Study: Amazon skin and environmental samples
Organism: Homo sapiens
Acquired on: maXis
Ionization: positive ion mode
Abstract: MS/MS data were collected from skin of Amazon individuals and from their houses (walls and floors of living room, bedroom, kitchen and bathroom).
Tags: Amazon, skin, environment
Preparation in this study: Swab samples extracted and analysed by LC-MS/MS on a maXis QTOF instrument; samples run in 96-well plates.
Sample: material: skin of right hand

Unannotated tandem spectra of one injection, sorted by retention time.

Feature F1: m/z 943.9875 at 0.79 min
Product m/z    Abund
=============================
943.9890       1.00
619.0112       0.35
443.0252       0.28
778.6214       0.28
586.7923       0.27
877.0695       0.26
487.0804       0.24
856.8286       0.23
823.5121       0.23
736.9464       0.22

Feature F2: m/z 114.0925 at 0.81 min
Product m/z    Abund
=============================
114.0919       1.00
97.0684        0.12
96.0846        0.09
95.0100        0.08
79.9607        0.06

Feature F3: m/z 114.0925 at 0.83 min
Product m/z    Abund
=============================
114.0913       1.00
110.9768       0.14
97.9723        0.13
85.0688        0.12
96.0846        0.10
97.9900        0.09
97.0653        0.08

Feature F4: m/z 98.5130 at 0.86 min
Product m/z    Abund
=============================
81.0361        1.00
88.0258        0.90
84.4665        0.08

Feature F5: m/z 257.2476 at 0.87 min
Product m/z    Abund
=============================
257.2469       1.00
85.1010        0.24
125.0970       0.19
143.1043       0.15
197.0798       0.14
193.0061       0.13
110.1009       0.13
233.0407       0.13
95.0487        0.12
236.0488       0.12

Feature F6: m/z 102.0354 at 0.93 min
Product m/z    Abund
=============================
88.0246        1.00
79.0191        0.84
91.0279        0.31
84.9643        0.30
97.0320        0.24
83.0511        0.23
90.9899        0.11
88.0501        0.03

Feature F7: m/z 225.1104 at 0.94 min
Product m/z    Abund
=============================
225.1103       1.00
207.1376       0.40
149.1002       0.28
149.1333       0.26
202.0554       0.24
205.0449       0.24
209.1599       0.24
198.1410       0.24
155.1034       0.23
153.0848       0.23

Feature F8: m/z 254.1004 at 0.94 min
Product m/z    Abund
=============================
254.1012       1.00
115.0853       0.49
233.0529       0.37
135.0126       0.35
195.0664       0.34
139.1064       0.33
231.9374       0.33
172.0937       0.31
181.1576       0.30
191.0804       0.30

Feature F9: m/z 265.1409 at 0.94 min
Product m/z    Abund
=============================
265.1398       1.00
125.0980       0.27
223.0385       0.27
167.0713       0.25
93.0725        0.24
189.0058       0.24
219.0513       0.23
97.9939        0.22
112.9731       0.22
163.0080       0.21

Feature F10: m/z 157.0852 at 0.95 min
Product m/z    Abund
=============================
157.0838       1.00
139.0783       0.78
112.0894       0.50
114.0639       0.50
125.0491       0.50
153.9790       0.41
103.0401       0.38
121.9715       0.38
139.0408       0.38
143.0377       0.38

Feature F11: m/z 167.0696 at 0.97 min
Product m/z    Abund
=============================
120.0833       1.00
167.0661       0.93
149.0240       0.48
149.0798       0.41
125.9842       0.35
135.9497       0.35
154.9697       0.35
85.9437        0.33
153.0577       0.33
121.1035       0.33

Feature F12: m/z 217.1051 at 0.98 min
Product m/z    Abund
=============================
217.1058       1.00
165.0551       0.65
153.0429       0.56
153.0946       0.53
157.0854       0.50
82.0162        0.49
157.0530       0.46
176.0513       0.46
111.0479       0.45
200.9963       0.45

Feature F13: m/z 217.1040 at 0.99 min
Product m/z    Abund
=============================
217.1043       1.00
141.0900       0.78
174.9583       0.52
155.0737       0.48
159.0700       0.46
158.1561       0.42
206.0823       0.41
113.0977       0.40
183.1081       0.40
157.0879       0.38

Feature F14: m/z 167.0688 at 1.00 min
Product m/z    Abund
=============================
167.0667       1.00
84.9602        0.53
125.9875       0.40
153.9913       0.34
157.0480       0.32
149.9637       0.31
137.9668       0.27
78.0259        0.27
120.0834       0.26
109.0687       0.25

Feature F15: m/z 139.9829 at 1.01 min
Product m/z    Abund
=============================
139.9817       1.00
82.0241        0.26
109.0418       0.22
111.0815       0.22
121.9748       0.21
123.0804       0.19
98.9725        0.18
81.9460        0.17
96.9733        0.16
118.0321       0.16

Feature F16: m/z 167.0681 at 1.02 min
Product m/z    Abund
=============================
167.0673       1.00
149.9678       0.47
105.9755       0.40
147.9679       0.29
144.0008       0.28
120.0820       0.27
126.9478       0.26
151.0697       0.26
115.9699       0.25
123.9024       0.24

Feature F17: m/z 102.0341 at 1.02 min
Product m/z    Abund
=============================
79.0197        1.00
88.0197        0.52
79.0778        0.29
79.0990        0.27

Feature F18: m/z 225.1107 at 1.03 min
Product m/z    Abund
=============================
225.1086       1.00
99.0442        0.32
85.0486        0.27
97.9728        0.24
159.0876       0.23
165.0526       0.23
191.1382       0.21
145.1042       0.20
208.1481       0.20
147.0624       0.19

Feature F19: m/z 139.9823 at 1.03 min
Product m/z    Abund
=============================
139.9839       1.00
113.0978       0.32
97.0642        0.28
109.0418       0.25
123.0629       0.24
86.9919        0.19
121.0467       0.19
130.0443       0.19
80.9503        0.19
121.0271       0.19

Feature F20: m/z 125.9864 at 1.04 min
Product m/z    Abund
=============================
99.0813        1.00
84.9610        0.93
107.0847       0.76
104.0313       0.69
105.0170       0.64
114.0129       0.57
99.0041        0.50
109.0646       0.49
85.0027        0.40
110.9788       0.23

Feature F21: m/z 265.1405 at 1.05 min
Product m/z    Abund
=============================
265.1412       1.00
115.0751       0.34
207.0585       0.34
191.1162       0.33
200.0288       0.32
249.1455       0.31
161.0621       0.31
145.1066       0.30
199.0684       0.29
224.1444       0.29

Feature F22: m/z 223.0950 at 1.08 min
Product m/z    Abund
=============================
223.0966       1.00
200.1328       0.36
141.9594       0.32
96.0884        0.29
208.0821       0.27
163.0721       0.26
164.0427       0.26
213.0611       0.25
149.1042       0.25
159.9740       0.25

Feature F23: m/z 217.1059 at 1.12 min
Product m/z    Abund
=============================
217.1052       1.00
181.0916       0.56
158.0799       0.49
155.0687       0.41
194.9442       0.38
171.1117       0.34
156.9833       0.33
157.0530       0.33
97.1005        0.32
125.9866       0.30

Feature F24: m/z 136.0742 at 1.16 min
Product m/z    Abund
=============================
136.0757       1.00
117.0922       0.53
117.9802       0.50
104.0130       0.46
89.0209        0.40
94.0628        0.33

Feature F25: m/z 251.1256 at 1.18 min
Product m/z    Abund
=============================
251.1282       1.00
195.1441       0.45
197.0561       0.42
211.1271       0.41
184.0940       0.39
229.1603       0.39
194.9415       0.38
191.0721       0.37
232.9983       0.37
183.0086       0.35

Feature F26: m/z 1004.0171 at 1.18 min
Product m/z    Abund
=============================
943.9888       1.00
631.2633       0.53
885.3193       0.42
428.9495       0.41
761.2891       0.41
183.1054       0.39
826.0754       0.38
848.5849       0.36
662.9131       0.31
705.2801       0.31

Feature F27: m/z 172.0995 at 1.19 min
Product m/z    Abund
=============================
130.0556       1.00
125.0925       0.94
150.0174       0.90
132.0081       0.86
87.0442        0.85
155.0787       0.83
115.0789       0.82
152.0093       0.82
85.0320        0.81
107.0477       0.79

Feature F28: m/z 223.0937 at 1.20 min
Product m/z    Abund
=============================
223.0974       1.00
187.1464       0.60
182.9873       0.57
130.0398       0.49
99.0377        0.48
208.9691       0.46
144.9892       0.45
141.9603       0.45
183.1108       0.42
97.0946        0.41

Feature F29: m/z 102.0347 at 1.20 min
Product m/z    Abund
=============================
88.0230        1.00
79.0159        0.59
91.0221        0.35
80.0709        0.29

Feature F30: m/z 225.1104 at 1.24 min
Product m/z    Abund
=============================
225.1102       1.00
99.0456        0.31
211.9888       0.20
173.0440       0.18
134.9456       0.18
167.0776       0.17
159.0123       0.16
159.9719       0.15
159.0901       0.14
106.0770       0.14

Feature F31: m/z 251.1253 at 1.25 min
Product m/z    Abund
=============================
251.1279       1.00
161.0469       0.27
230.0279       0.25
219.0748       0.23
169.1229       0.23
217.0902       0.19
168.9445       0.19
127.0802       0.18
109.1040       0.17
209.0812       0.17

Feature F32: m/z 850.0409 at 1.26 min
Product m/z    Abund
=============================
808.0013       1.00
850.0389       0.52
289.1318       0.39
500.9054       0.38
539.0415       0.36
765.0126       0.36
594.0670       0.35
337.9329       0.32
678.9843       0.32
692.1063       0.32

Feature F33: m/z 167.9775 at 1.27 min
Product m/z    Abund
=============================
84.9587        1.00
167.9770       0.69
150.9669       0.59
144.9635       0.41
138.0696       0.40
151.0784       0.37
145.0490       0.35
149.1017       0.33
155.0043       0.33
123.0452       0.32

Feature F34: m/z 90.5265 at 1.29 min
Product m/z    Abund
=============================
88.0256        1.00
79.0202        0.87
78.0066        0.84
83.6481        0.79
82.5192        0.60
79.5168        0.56
88.5208        0.55
87.1607        0.28
90.5240        0.21
75.5367        0.06

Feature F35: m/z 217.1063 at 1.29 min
Product m/z    Abund
=============================
217.1031       1.00
97.0633        0.38
158.0786       0.34
183.1088       0.28
215.0359       0.22
155.1058       0.20
87.0475        0.19
115.0383       0.19
163.0080       0.19
172.1638       0.19

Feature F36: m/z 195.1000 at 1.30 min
Product m/z    Abund
=============================
195.1009       1.00
183.0354       0.47
154.0307       0.42
81.0343        0.42
171.0310       0.41
113.0195       0.38
176.0671       0.38
109.9612       0.37
153.0527       0.35
163.0689       0.33

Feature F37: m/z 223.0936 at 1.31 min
Product m/z    Abund
=============================
223.0962       1.00
183.0973       0.39
163.0461       0.31
135.0819       0.30
141.0924       0.29
81.0701        0.26
161.1049       0.25
141.9559       0.25
149.1042       0.25
137.0949       0.24

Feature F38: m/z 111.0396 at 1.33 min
Product m/z    Abund
=============================
99.0151        1.00
98.0293        0.94
100.0274       0.60
88.0240        0.38
87.0047        0.26
99.0614        0.18

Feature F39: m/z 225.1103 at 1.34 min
Product m/z    Abund
=============================
225.1116       1.00
159.9690       0.93
167.0678       0.69
207.0711       0.68
163.0767       0.64
207.1432       0.59
223.0989       0.57
109.0667       0.56
208.1424       0.55
185.1232       0.50

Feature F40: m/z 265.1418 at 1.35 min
Product m/z    Abund
=============================
265.1452       1.00
121.0665       0.22
217.9877       0.21
248.9730       0.20
257.9135       0.19
97.1029        0.18
218.0141       0.18
107.0724       0.17
165.1880       0.17
206.0397       0.16

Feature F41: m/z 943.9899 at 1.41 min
Product m/z    Abund
=============================
943.9968       1.00
356.9708       0.27
442.0633       0.23
720.0071       0.22
529.7814       0.21
599.6232       0.21
437.9433       0.19
716.5280       0.19
469.0165       0.19
292.0293       0.18

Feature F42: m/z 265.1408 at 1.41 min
Product m/z    Abund
=============================
265.1439       1.00
205.0762       0.28
207.1082       0.27
171.1143       0.23
178.0963       0.23
221.0833       0.22
151.0745       0.20
161.9918       0.20
249.1486       0.20
205.1189       0.19

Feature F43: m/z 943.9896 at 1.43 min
Product m/z    Abund
=============================
943.9965       1.00
379.0032       0.24
335.2268       0.22
727.4304       0.21
611.9929       0.20
743.8163       0.20
419.1046       0.19
728.1276       0.19
553.9736       0.18
516.7936       0.17

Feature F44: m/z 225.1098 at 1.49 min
Product m/z    Abund
=============================
225.1117       1.00
123.0789       0.65
210.9135       0.52
97.1045        0.50
143.9579       0.48
98.9744        0.48
149.9697       0.48
184.1058       0.48
125.9868       0.45
170.9973       0.43

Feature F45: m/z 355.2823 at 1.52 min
Product m/z    Abund
=============================
183.0979       1.00
355.2827       0.92
265.1534       0.49
277.0742       0.49
249.1048       0.48
252.9886       0.46
97.1025        0.45
292.2300       0.45
109.1062       0.44
232.8832       0.44

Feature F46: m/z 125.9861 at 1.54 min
Product m/z    Abund
=============================
114.0258       1.00
83.0493        0.92
84.9643        0.87
107.0842       0.75
107.0066       0.38
120.0776       0.27

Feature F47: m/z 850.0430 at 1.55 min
Product m/z    Abund
=============================
807.9918       1.00
265.1406       0.41
655.1208       0.33
816.0278       0.31
676.9717       0.30
675.9528       0.29
692.8761       0.28
508.9691       0.26
569.8643       0.25
809.0015       0.25

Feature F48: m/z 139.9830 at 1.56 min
Product m/z    Abund
=============================
139.9818       1.00
121.9716       0.32
116.9669       0.29
80.9467        0.25
97.0644        0.21
95.0897        0.18
107.0951       0.16
138.0417       0.15
118.0473       0.15
113.0988       0.14

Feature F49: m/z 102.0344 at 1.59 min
Product m/z    Abund
=============================
79.0193        1.00
91.0272        0.65
88.0241        0.52
84.9679        0.34
85.9493        0.12

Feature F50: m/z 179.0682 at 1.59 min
Product m/z    Abund
=============================
179.0694       1.00
157.0581       0.51
95.9735        0.48
175.1162       0.48
132.0767       0.46
143.1091       0.41
155.0415       0.39
127.0085       0.38
139.9621       0.38
101.0580       0.36

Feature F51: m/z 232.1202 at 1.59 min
Product m/z    Abund
=============================
172.1001       1.00
179.0579       0.55
186.1199       0.52
195.0026       0.43
215.1380       0.40
183.0704       0.38
185.0474       0.37
97.0986        0.34
169.0480       0.33
197.9284       0.33

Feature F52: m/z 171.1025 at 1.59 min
Product m/z    Abund
=============================
171.1056       1.00
150.0159       0.57
97.0672        0.56
95.0875        0.38
128.9855       0.38
147.9461       0.38
153.0996       0.37
131.9305       0.35
96.0863        0.34
132.0058       0.34

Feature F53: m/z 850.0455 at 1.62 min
Product m/z    Abund
=============================
807.9932       1.00
850.0478       0.75
695.9778       0.69
585.5550       0.53
488.0677       0.50
679.8857       0.47
224.9158       0.47
552.5471       0.47
253.8903       0.45
590.3127       0.45

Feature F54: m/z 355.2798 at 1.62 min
Product m/z    Abund
=============================
183.1031       1.00
355.2787       0.56
170.0600       0.48
328.1484       0.42
247.0567       0.39
261.1029       0.39
159.0474       0.39
251.0411       0.38
110.1071       0.34
143.1042       0.34

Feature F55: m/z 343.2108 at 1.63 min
Product m/z    Abund
=============================
183.0989       1.00
184.1014       0.39
244.9988       0.39
299.0386       0.39
199.0907       0.38
273.0713       0.35
253.2509       0.34
305.1440       0.34
341.2689       0.33
299.2656       0.32

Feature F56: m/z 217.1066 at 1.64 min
Product m/z    Abund
=============================
217.1033       1.00
86.0636        0.35
155.1034       0.35
183.1013       0.35
141.0451       0.35
200.1328       0.32
96.0534        0.29
148.9634       0.29
156.1078       0.29
158.9221       0.29

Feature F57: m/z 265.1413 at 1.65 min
Product m/z    Abund
=============================
265.1399       1.00
186.0602       0.29
111.1212       0.29
205.0278       0.26
97.1103        0.25
192.9702       0.25
249.1436       0.25
252.1164       0.25
109.1023       0.24
168.0131       0.24

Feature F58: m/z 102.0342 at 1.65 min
Product m/z    Abund
=============================
88.0261        1.00
79.0188        0.81
97.0291        0.36
88.9422        0.16

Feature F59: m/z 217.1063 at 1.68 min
Product m/z    Abund
=============================
183.1054       1.00
142.9593       0.95
100.9940       0.86
157.0986       0.81
193.1194       0.78
99.0476        0.77
128.9923       0.76
163.0461       0.70
201.1240       0.70
112.0894       0.69

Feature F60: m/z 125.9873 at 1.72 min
Product m/z    Abund
=============================
84.9595        1.00
109.0314       0.84
109.0626       0.58
97.0675        0.53
116.9654       0.53
107.0834       0.49
92.0703        0.33

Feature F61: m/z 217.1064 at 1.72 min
Product m/z    Abund
=============================
217.1044       1.00
176.9321       0.53
183.0963       0.51
171.0364       0.44
172.0571       0.39
174.9979       0.38
172.0988       0.37
173.0808       0.36
199.0937       0.36
215.0682       0.34

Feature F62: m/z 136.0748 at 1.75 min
Product m/z    Abund
=============================
136.0727       1.00
93.0705        0.33
94.0647        0.24
130.8662       0.09

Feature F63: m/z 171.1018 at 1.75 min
Product m/z    Abund
=============================
171.0997       1.00
160.0795       0.68
110.0926       0.64
137.0553       0.63
163.0435       0.62
84.9605        0.55
139.1111       0.53
153.0921       0.53
125.9889       0.50
153.0574       0.48

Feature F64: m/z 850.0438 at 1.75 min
Product m/z    Abund
=============================
808.0060       1.00
850.0469       0.58
614.4788       0.36
229.9284       0.33
183.1080       0.32
244.9365       0.31
248.9195       0.30
471.0938       0.30
445.1407       0.29
581.9767       0.29

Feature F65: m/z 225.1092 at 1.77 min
Product m/z    Abund
=============================
225.1080       1.00
147.1226       0.18
184.0993       0.17
100.1228       0.17
174.0707       0.16
142.9664       0.16
111.0793       0.16
123.0827       0.16
183.0946       0.16
198.0262       0.16

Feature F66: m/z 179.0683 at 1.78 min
Product m/z    Abund
=============================
179.0701       1.00
163.0816       0.70
139.0595       0.62
169.0582       0.60
147.0431       0.51
134.0971       0.47
119.0905       0.46
139.9625       0.45
143.1066       0.43
157.9937       0.38

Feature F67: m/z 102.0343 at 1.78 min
Product m/z    Abund
=============================
88.0236        1.00
79.0194        0.56
84.9587        0.24
82.0216        0.24
100.0333       0.23
97.0300        0.19
102.0355       0.19

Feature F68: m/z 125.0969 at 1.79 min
Product m/z    Abund
=============================
107.0847       1.00
121.0270       0.97
80.0495        0.71

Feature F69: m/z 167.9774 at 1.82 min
Product m/z    Abund
=============================
167.9797       1.00
151.0720       0.47
136.9785       0.39
125.0379       0.38
116.9675       0.37
115.0447       0.37
150.9691       0.37
119.0233       0.35
139.1111       0.33
150.0329       0.33

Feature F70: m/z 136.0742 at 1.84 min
Product m/z    Abund
=============================
136.0748       1.00
133.0495       0.40
91.0506        0.36

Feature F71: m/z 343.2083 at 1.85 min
Product m/z    Abund
=============================
183.0996       1.00
184.1015       0.25
301.0562       0.22
181.0828       0.18
299.1763       0.17
301.1457       0.17
304.1033       0.16
281.1693       0.16
305.0690       0.16
314.0991       0.15

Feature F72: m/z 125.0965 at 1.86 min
Product m/z    Abund
=============================
125.0982       1.00
97.1009        0.39
78.9930        0.34
102.0336       0.33
84.9606        0.31
115.0299       0.24
83.0819        0.21

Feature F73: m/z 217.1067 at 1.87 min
Product m/z    Abund
=============================
217.1044       1.00
151.0281       0.45
151.0526       0.44
182.1142       0.41
197.9855       0.40
125.0246       0.40
173.0781       0.37
183.0947       0.36
119.0516       0.35
199.9417       0.34

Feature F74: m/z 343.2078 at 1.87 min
Product m/z    Abund
=============================
183.1004       1.00
163.0411       0.15
191.0723       0.13
230.9999       0.13
341.2436       0.13
181.1229       0.13
201.1297       0.12
155.0391       0.12
181.0813       0.12
237.8636       0.12

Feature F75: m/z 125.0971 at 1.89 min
Product m/z    Abund
=============================
125.0984       1.00
107.0888       0.87
84.9606        0.67
96.0904        0.54
97.0653        0.29
108.0931       0.26

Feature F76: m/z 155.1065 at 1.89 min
Product m/z    Abund
=============================
155.1043       1.00
136.0820       0.37
111.0416       0.36
128.0840       0.36
137.0205       0.36
95.0855        0.35
132.0470       0.34
85.0339        0.31
95.0505        0.30
113.0935       0.30

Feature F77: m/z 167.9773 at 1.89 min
Product m/z    Abund
=============================
167.9766       1.00
126.9526       0.74
141.0924       0.70
151.0721       0.69
109.0667       0.65
119.0233       0.65
139.1158       0.59
97.0261        0.58
148.9634       0.58
123.1159       0.56

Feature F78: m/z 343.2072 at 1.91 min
Product m/z    Abund
=============================
183.0983       1.00
184.0993       0.31
185.0881       0.19
319.0547       0.19
283.0292       0.17
209.1532       0.16
270.0412       0.16
213.1251       0.15
161.9059       0.15
193.0919       0.14

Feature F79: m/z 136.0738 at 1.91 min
Product m/z    Abund
=============================
136.0738       1.00
82.0288        0.29
109.0646       0.24
124.0529       0.22
116.0042       0.18
129.9560       0.09
109.1207       0.08

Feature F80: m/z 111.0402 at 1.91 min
Product m/z    Abund
=============================
100.0155       1.00
88.0228        0.82
99.0101        0.70
90.0084        0.62
87.1236        0.22

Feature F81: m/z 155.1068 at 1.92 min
Product m/z    Abund
=============================
113.9649       1.00
138.0300       0.89
111.0773       0.84
137.0363       0.79
113.9429       0.71
128.0773       0.68
110.1031       0.67
95.0846        0.64
145.0563       0.64
138.0954       0.63

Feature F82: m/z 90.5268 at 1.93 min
Product m/z    Abund
=============================
88.0232        1.00
90.5240        0.40
89.0191        0.34
79.0187        0.30

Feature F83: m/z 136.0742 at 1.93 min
Product m/z    Abund
=============================
136.0710       1.00
124.0595       0.44
117.0923       0.33
98.9863        0.25
107.0724       0.23
109.0999       0.12

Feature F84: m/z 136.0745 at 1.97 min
Product m/z    Abund
=============================
136.0742       1.00
127.0757       0.82

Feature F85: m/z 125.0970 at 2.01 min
Product m/z    Abund
=============================
125.0988       1.00
107.0871       0.81
97.1025        0.77
114.0193       0.44
97.0672        0.29

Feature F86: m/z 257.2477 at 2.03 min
Product m/z    Abund
=============================
257.2451       1.00
131.1075       0.52
145.1305       0.36
95.0891        0.35
105.0720       0.34
235.0938       0.34
85.0431        0.34
85.0981        0.33
83.0511        0.32
123.1199       0.32

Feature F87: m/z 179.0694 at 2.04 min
Product m/z    Abund
=============================
179.0702       1.00
113.9599       0.61
170.0835       0.48
128.0637       0.46
118.0472       0.45
143.9975       0.44
139.9641       0.42
145.0515       0.40
162.0936       0.38
107.0827       0.37

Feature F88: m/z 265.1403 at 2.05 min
Product m/z    Abund
=============================
265.1392       1.00
201.0930       0.25
179.0739       0.24
248.0797       0.23
97.1025        0.23
147.0528       0.21
217.0991       0.21
99.0832        0.20
247.0787       0.20
183.1061       0.20

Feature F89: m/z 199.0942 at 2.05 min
Product m/z    Abund
=============================
123.0453       1.00
199.0934       0.81
125.0980       0.63
140.1047       0.60
188.0041       0.59
192.0820       0.58
167.0250       0.52
183.1000       0.52
183.1189       0.52
163.0791       0.50

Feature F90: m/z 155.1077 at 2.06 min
Product m/z    Abund
=============================
155.1100       1.00
124.9802       0.67
127.0758       0.67
92.9670        0.54
119.0906       0.54
83.0493        0.51
97.9919        0.51
99.0455        0.51
123.0497       0.48
127.1105       0.46

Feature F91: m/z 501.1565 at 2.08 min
Product m/z    Abund
=============================
501.1579       1.00
151.0452       0.24
301.0854       0.24
311.1184       0.24
371.9192       0.23
499.1941       0.21
278.1639       0.21
311.1799       0.21
251.0665       0.21
369.1067       0.21

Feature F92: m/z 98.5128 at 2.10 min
Product m/z    Abund
=============================
87.0086        1.00

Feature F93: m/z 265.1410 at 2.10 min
Product m/z    Abund
=============================
265.1408       1.00
249.1405       0.33
109.1020       0.28
123.1225       0.23
167.1073       0.19
191.1107       0.19
165.9938       0.18
121.1027       0.18
207.0710       0.17
132.0904       0.17

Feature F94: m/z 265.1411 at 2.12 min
Product m/z    Abund
=============================
265.1396       1.00
223.0464       0.54
151.1552       0.45
209.1819       0.45
158.9798       0.40
97.1042        0.39
209.0224       0.37
205.1161       0.35
257.0636       0.35
206.1652       0.33

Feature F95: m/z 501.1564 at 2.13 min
Product m/z    Abund
=============================
501.1536       1.00
271.1464       0.35
301.1533       0.29
283.1526       0.28
297.1430       0.26
268.1594       0.25
400.0753       0.24
172.1013       0.24
406.0781       0.23
223.0950       0.23

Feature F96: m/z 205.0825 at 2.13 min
Product m/z    Abund
=============================
205.0811       1.00
169.0929       0.70
187.0731       0.64
101.0610       0.62
127.0242       0.62
149.0969       0.56
158.0837       0.56
160.0343       0.55
130.0693       0.54
186.9698       0.51

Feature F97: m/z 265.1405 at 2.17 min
Product m/z    Abund
=============================
265.1436       1.00
209.1101       0.81
93.0706        0.75
205.0835       0.62
187.1357       0.61
165.0935       0.58
185.0632       0.55
194.0904       0.55
212.1482       0.55
189.0934       0.52

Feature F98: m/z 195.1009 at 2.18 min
Product m/z    Abund
=============================
177.0544       1.00
125.0514       0.80
151.9727       0.79
166.0605       0.74
166.0861       0.74
164.0377       0.73
169.0481       0.73
106.0832       0.67
167.9745       0.67
135.0820       0.61

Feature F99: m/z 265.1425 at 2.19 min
Product m/z    Abund
=============================
265.1406       1.00
83.0855        0.39
247.1351       0.32
197.0301       0.31
110.0634       0.31
158.9824       0.30
113.1316       0.29
144.9869       0.29
156.0805       0.29
183.1243       0.29

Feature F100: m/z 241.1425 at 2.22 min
Product m/z    Abund
=============================
241.1408       1.00
223.1345       0.69
107.0868       0.60
207.1368       0.55
231.0633       0.43
193.1443       0.42
125.0935       0.41
197.0121       0.41
206.1965       0.41
121.0708       0.40
